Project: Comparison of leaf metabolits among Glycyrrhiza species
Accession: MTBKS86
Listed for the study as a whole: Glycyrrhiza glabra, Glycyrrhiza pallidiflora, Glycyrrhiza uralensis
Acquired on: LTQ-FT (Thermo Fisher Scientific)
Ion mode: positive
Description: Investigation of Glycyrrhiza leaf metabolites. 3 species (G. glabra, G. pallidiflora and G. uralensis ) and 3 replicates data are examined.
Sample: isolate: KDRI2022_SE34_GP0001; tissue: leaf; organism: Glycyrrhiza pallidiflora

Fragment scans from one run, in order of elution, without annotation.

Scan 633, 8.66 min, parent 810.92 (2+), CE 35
736.37 999
680.05 816
737.01 722
788.11 335
1164.53 333
666.09 272
722.63 225
1065.49 145
1165.58 144
1221.56 141
727.75 93
793.43 89
680.99 85
994.51 70
801.72 63
1222.55 61
792.81 57
1066.60 53
794.10 46
308.20 41
995.47 38
439.20 32
538.29 27
1166.61 27
456.19 26
667.06 25
789.03 24
1358.59 21

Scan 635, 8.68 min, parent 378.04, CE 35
309.98 999

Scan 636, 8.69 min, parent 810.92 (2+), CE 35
736.58 999
679.85 352
680.49 236
788.10 183
1164.55 175
666.08 148
722.65 136
1165.58 86
793.17 84
1065.47 74
737.49 67
1221.54 66
728.09 48
1222.59 41
994.43 41
1066.49 39
794.01 33
801.65 33
780.29 21
671.15 21
727.39 20
995.45 20
308.21 19
456.26 18
538.26 17
1166.52 17
788.95 16
439.19 13

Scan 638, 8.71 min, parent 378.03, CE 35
309.95 999

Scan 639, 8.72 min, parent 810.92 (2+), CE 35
736.57 999
680.04 508
788.17 195
1164.54 167
666.13 133
737.45 102
1221.57 92
723.01 91
1165.57 89
1065.50 88
793.22 76
722.35 74
680.93 59
1222.62 48
994.47 46
1066.54 44
728.01 42
801.69 28
727.38 26
788.97 25
308.31 24
794.02 24
995.48 21
456.24 20
1166.58 19
439.14 18
555.35 17
666.97 17

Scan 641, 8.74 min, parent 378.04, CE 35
309.98 999

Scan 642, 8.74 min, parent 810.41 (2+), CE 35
736.57 999
679.80 305
680.47 228
1164.53 169
666.15 155
787.91 111
788.55 97
1165.58 95
793.20 92
1065.48 88
723.05 86
722.38 81
737.49 79
1221.53 69
1222.61 44
994.47 42
1066.52 41
727.68 40
801.64 37
794.02 31
308.21 23
456.29 19
995.47 19
538.17 19
439.18 19
1166.66 16
555.34 15
1136.58 14

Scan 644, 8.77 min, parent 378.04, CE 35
309.99 999

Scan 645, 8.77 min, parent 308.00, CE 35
280.00 999
244.03 884
212.02 852
265.95 526
202.04 294
175.01 213
245.13 125
209.15 100
208.06 71
193.00 67
180.14 31
237.94 28
179.16 27
216.14 25
147.06 21
222.95 20
264.26 17
129.09 17

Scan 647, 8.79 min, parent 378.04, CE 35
309.96 999

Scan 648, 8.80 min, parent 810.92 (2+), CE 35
736.56 999
679.87 330
680.51 228
788.12 197
1164.47 178
722.60 122
737.40 103
1165.56 87
665.89 84
793.21 82
1065.50 74
1221.59 74
666.53 55
727.73 47
1222.63 45
1066.50 36
994.50 36
801.71 32
793.95 28
789.06 24
995.50 22
728.42 20
456.27 20
308.21 19
723.45 16
538.36 16
439.28 16
555.33 14

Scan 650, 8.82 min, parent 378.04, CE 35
309.95 999
